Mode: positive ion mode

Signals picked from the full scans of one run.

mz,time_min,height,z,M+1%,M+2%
229.142,3.15,1.0e4,1,14,-
616.248,3.15,6.2e3,3,102,-
904.887,3.16,1.2e4,2,87,-
260.185,3.16,1.2e4,-,-,-
968.913,3.16,1.2e4,2,88,-
217.107,3.16,7.2e3,-,-,-
572.834,3.16,9.7e3,2,64,-
658.929,3.16,8.0e3,3,102,-
490.264,3.16,4.4e3,-,-,-
987.888,3.16,4.4e3,2,92,-
495.601,3.17,7.7e3,3,102,-
204.105,3.17,2.8e4,1,10,4
528.758,3.17,6.7e3,-,-,-
704.343,3.17,6.7e3,3,88,-
528.509,3.17,6.4e3,2,69,-
241.105,3.18,5.2e3,-,-,-
565.293,3.18,4.2e3,3,100,-
541.282,3.19,5.4e3,3,59,-
740.462,3.19,5.2e3,1,34,-
521.806,3.19,2.2e4,2,58,-
863.608,3.19,7.4e3,-,-,-
863.412,3.19,6.0e3,1,27,-
532.797,3.19,4.8e3,2,53,-
864.009,3.19,4.3e3,-,-,-
863.809,3.20,5.7e3,-,-,-
477.305,3.20,4.4e3,2,48,-
940.404,3.20,7.0e3,2,98,-
581.324,3.20,4.9e3,2,65,-
683.303,3.21,4.3e3,3,108,-
430.243,3.22,2.2e4,1,23,-
503.245,3.22,2.0e4,2,56,-
670.657,3.22,1.9e4,3,101,-
503.495,3.22,1.9e4,-,-,-
272.936,3.22,9.1e3,-,-,-
503.999,3.22,5.2e3,-,-,-
512.728,3.22,4.6e3,-,-,-
548.794,3.22,1.9e4,2,60,-
272.933,3.22,8.9e3,-,-,-
855.012,3.22,5.1e3,-,-,-
854.607,3.22,5.0e3,-,-,-
619.343,3.23,6.4e3,1,34,-
854.811,3.23,6.0e3,-,-,-
854.616,3.23,5.7e3,-,-,-
216.104,3.24,4.3e3,-,-,-
843.407,3.24,1.6e4,-,-,-
843.207,3.24,1.4e4,1,20,-
843.607,3.24,1.2e4,-,-,-
843.808,3.24,8.6e3,-,-,-
843.007,3.25,5.8e3,1,83,-
772.403,3.25,5.2e3,1,45,-
472.021,3.25,4.3e3,-,-,-
405.677,3.25,4.2e3,2,66,-
625.646,3.26,1.3e4,3,103,-
580.311,3.26,9.9e3,2,56,-
339.048,3.26,8.4e3,1,16,-
450.040,3.26,6.6e3,1,18,-
215.049,3.26,5.3e3,-,-,-
633.341,3.26,2.8e4,2,61,-
641.322,3.26,2.6e4,2,57,-
427.883,3.26,1.8e4,3,64,-
563.808,3.26,7.2e3,2,83,-
652.310,3.26,6.5e3,2,81,-
660.295,3.26,6.4e3,2,61,-
540.264,3.26,5.2e3,2,35,-
540.014,3.26,5.0e3,2,69,-
633.336,3.27,2.3e4,2,72,-
901.033,3.27,6.1e3,-,-,-
900.836,3.27,5.9e3,-,-,-
900.633,3.27,5.0e3,1,29,-
644.326,3.27,5.0e3,2,71,-
259.203,3.27,1.2e4,-,-,-
139.987,3.28,5.8e3,-,-,-
740.703,3.28,4.9e3,3,97,-
903.958,3.28,4.3e3,2,83,-
203.063,3.29,7.9e3,-,-,-
257.975,3.29,7.0e3,-,-,-
481.981,3.29,5.2e3,2,77,-
272.933,3.30,9.0e3,-,-,-
482.232,3.30,6.0e3,-,-,-
613.526,3.30,5.4e3,2,55,-
613.275,3.30,4.7e3,2,93,-
642.313,3.30,6.5e3,-,-,-
315.079,3.30,4.4e3,-,-,-
299.109,3.31,4.1e4,1,11,-
406.653,3.31,8.9e3,2,39,-
231.907,3.31,5.7e3,-,-,-
550.628,3.31,4.4e3,3,71,-
736.380,3.31,1.6e4,2,79,-
649.325,3.31,6.6e3,3,87,-
503.907,3.31,4.9e3,3,87,-
642.513,3.31,4.2e3,-,-,-
819.251,3.32,5.6e3,-,-,-
819.148,3.32,5.6e3,-,-,-
909.940,3.32,4.2e3,-,-,-
285.131,3.32,6.0e3,-,-,-
819.049,3.32,5.8e3,-,-,-
185.116,3.33,9.9e3,-,-,-
664.679,3.33,4.4e3,-,-,-
846.070,3.33,3.2e4,-,-,-
987.477,3.33,1.9e4,2,94,-
987.727,3.33,1.9e4,1,14,-
650.975,3.33,1.8e4,-,-,-
766.704,3.33,1.0e4,-,-,-
988.226,3.33,9.9e3,-,-,-
987.226,3.33,9.2e3,-,-,-
608.972,3.33,9.0e3,3,88,-
651.288,3.33,8.7e3,-,-,-
766.855,3.33,8.5e3,-,-,-
712.155,3.33,7.3e3,-,-,-
906.101,3.33,7.2e3,-,-,-
830.761,3.33,6.9e3,-,-,-
718.410,3.33,5.2e3,-,-,-
996.411,3.33,4.8e3,-,-,-
996.707,3.33,4.6e3,2,76,-
591.646,3.33,4.5e3,3,113,-
846.568,3.33,4.5e3,-,-,-
705.224,3.34,4.0e4,-,-,-
472.276,3.34,9.4e3,2,52,-
772.609,3.34,4.6e3,-,-,-
996.504,3.34,4.3e3,-,-,-
769.245,3.34,4.2e4,-,-,-
769.427,3.34,2.7e4,-,-,-
705.393,3.34,2.4e4,-,-,-
939.846,3.34,1.7e4,-,-,-
939.734,3.34,1.3e4,-,-,-
769.610,3.34,1.1e4,-,-,-
705.559,3.34,1.0e4,-,-,-
766.933,3.34,7.9e3,-,-,-
651.132,3.35,1.5e4,-,-,-
858.411,3.35,7.8e3,-,-,-
715.513,3.35,7.3e3,-,-,-
741.621,3.35,6.5e3,3,104,-
715.345,3.35,5.9e3,3,96,-
858.812,3.35,4.7e3,-,-,-
467.300,3.35,4.5e3,2,40,-
715.848,3.35,4.4e3,-,-,-
846.270,3.35,2.0e4,-,-,-
858.616,3.35,7.0e3,-,-,-
858.210,3.35,6.7e3,1,21,-
939.959,3.36,2.1e4,-,-,-
240.150,3.36,1.5e4,-,-,-
678.850,3.36,2.0e4,2,72,-
940.185,3.36,1.5e4,-,-,-
940.296,3.36,1.1e4,-,-,-
536.281,3.36,8.1e3,2,60,-
940.407,3.36,6.9e3,-,-,-
465.552,3.36,4.5e3,3,71,-
680.884,3.36,4.2e3,2,44,-
940.072,3.37,2.0e4,-,-,-
942.395,3.37,3.0e4,2,79,-
641.247,3.37,1.2e4,3,93,-
231.910,3.37,5.7e3,-,-,-
887.778,3.37,5.5e3,-,-,-
628.600,3.37,4.3e3,3,88,-
961.366,3.38,4.2e3,2,85,-
489.315,3.38,5.7e3,2,46,-
998.622,3.39,1.6e4,-,-,-
494.780,3.39,5.3e3,2,50,-
830.663,3.39,1.3e4,-,-,-
922.839,3.39,8.4e3,-,-,-
537.797,3.39,7.1e3,2,59,-
755.332,3.39,5.8e3,-,-,-
726.915,3.39,5.2e3,2,49,-
830.854,3.39,4.6e3,-,-,-
830.357,3.40,2.1e4,-,-,-
755.055,3.40,1.5e4,-,-,-
922.508,3.40,1.2e4,-,-,-
755.238,3.40,9.1e3,-,-,-
692.219,3.40,8.5e3,-,-,-
922.282,3.40,6.7e3,3,175,-
999.004,3.40,6.3e3,-,-,-
165.046,3.40,4.6e3,-,-,-
830.455,3.41,1.5e4,-,-,-
755.144,3.41,1.3e4,-,-,-
754.963,3.41,1.3e4,-,-,-
922.398,3.41,1.0e4,3,95,-
834.416,3.41,4.7e3,2,98,-
511.330,3.42,6.6e3,2,47,-
586.780,3.42,1.6e4,2,42,-
586.529,3.42,1.3e4,2,78,-
596.268,3.42,4.3e3,2,39,-
781.701,3.43,1.2e4,3,118,-
203.063,3.43,9.4e3,-,-,-
805.389,3.44,8.4e3,-,-,-
805.587,3.44,6.8e3,-,-,-
805.189,3.44,6.3e3,1,30,-
805.787,3.44,4.8e3,-,-,-
873.944,3.44,4.6e3,2,94,-
679.991,3.44,4.6e3,-,-,-
789.445,3.44,6.5e3,-,-,-
702.626,3.44,5.1e3,3,127,-
707.953,3.45,3.2e4,3,98,-
695.301,3.45,1.0e4,3,103,-
720.599,3.45,8.0e3,3,105,-
533.342,3.45,6.8e3,2,46,-
540.705,3.45,4.6e3,2,81,-
723.409,3.45,5.2e3,2,46,-
540.957,3.45,5.0e3,2,39,-
723.669,3.46,4.5e3,-,-,-
696.808,3.47,7.3e3,2,50,-
